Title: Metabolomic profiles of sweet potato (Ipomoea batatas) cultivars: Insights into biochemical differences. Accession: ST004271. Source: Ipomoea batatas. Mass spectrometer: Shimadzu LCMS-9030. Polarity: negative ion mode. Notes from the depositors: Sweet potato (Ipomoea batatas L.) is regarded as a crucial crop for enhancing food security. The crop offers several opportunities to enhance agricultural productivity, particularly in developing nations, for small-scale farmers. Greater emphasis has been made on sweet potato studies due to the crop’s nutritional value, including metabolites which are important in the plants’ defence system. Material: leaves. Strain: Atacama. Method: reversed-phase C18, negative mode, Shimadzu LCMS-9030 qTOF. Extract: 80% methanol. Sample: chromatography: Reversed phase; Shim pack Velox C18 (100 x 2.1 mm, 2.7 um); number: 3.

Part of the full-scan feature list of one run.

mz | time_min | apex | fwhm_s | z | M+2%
715.0240 | 6.23 | 1.3e3 | 1 | - | -
725.2877 | 6.23 | 1.3e3 | 3 | - | -
721.0372 | 6.23 | 1.3e3 | 2 | - | -
533.2981 | 6.23 | 1.1e3 | 6 | - | -
675.9838 | 6.23 | 1.1e3 | 3 | - | -
676.9430 | 6.23 | 9.9e2 | 3 | - | -
722.8117 | 6.23 | 3.6e3 | 5 | - | -
721.7636 | 6.23 | 3.6e3 | 4 | 3 | -
724.4519 | 6.23 | 3.3e3 | 4 | 1 | 22
723.6562 | 6.23 | 2.2e3 | 6 | - | -
724.2692 | 6.23 | 2.0e3 | 5 | - | -
712.2059 | 6.23 | 2.0e3 | 2 | - | -
711.9624 | 6.23 | 1.5e3 | 5 | - | -
716.2878 | 6.23 | 1.4e3 | 1 | 3 | -
776.3459 | 6.23 | 1.3e3 | 6 | - | -
716.7623 | 6.23 | 1.2e3 | 3 | - | -
713.4299 | 6.23 | 1.2e3 | 5 | - | -
806.3311 | 6.23 | 1.2e3 | 6 | - | -
714.2254 | 6.23 | 9.7e2 | 1 | - | -
792.3620 | 6.24 | 2.0e3 | 7 | - | -
721.1559 | 6.24 | 1.8e3 | 2 | - | -
715.2362 | 6.24 | 1.6e3 | 1 | - | -
714.8412 | 6.24 | 1.1e3 | 6 | 3 | -
723.7467 | 6.24 | 3.7e3 | 5 | - | -
723.7939 | 6.24 | 2.8e3 | 4 | - | -
719.1528 | 6.24 | 1.7e3 | 2 | - | -
725.0333 | 6.24 | 1.6e3 | 5 | - | -
842.3288 | 6.24 | 1.6e3 | 7 | - | -
713.1162 | 6.24 | 1.5e3 | 4 | 2 | -
726.3743 | 6.24 | 1.5e3 | 5 | - | -
724.4236 | 6.24 | 1.4e3 | 3 | - | -
712.2849 | 6.24 | 1.3e3 | 2 | - | -
720.8869 | 6.24 | 1.2e3 | 2 | - | -
715.6128 | 6.24 | 1.1e3 | 3 | 3 | -
723.0342 | 6.25 | 3.6e3 | 5 | 2 | -
805.3259 | 6.25 | 2.2e3 | 6 | - | -
714.9707 | 6.25 | 2.1e3 | 2 | 2 | -
715.4402 | 6.25 | 1.7e3 | 4 | 2 | -
717.8361 | 6.25 | 1.6e3 | 2 | - | -
714.4899 | 6.25 | 1.5e3 | 3 | - | -
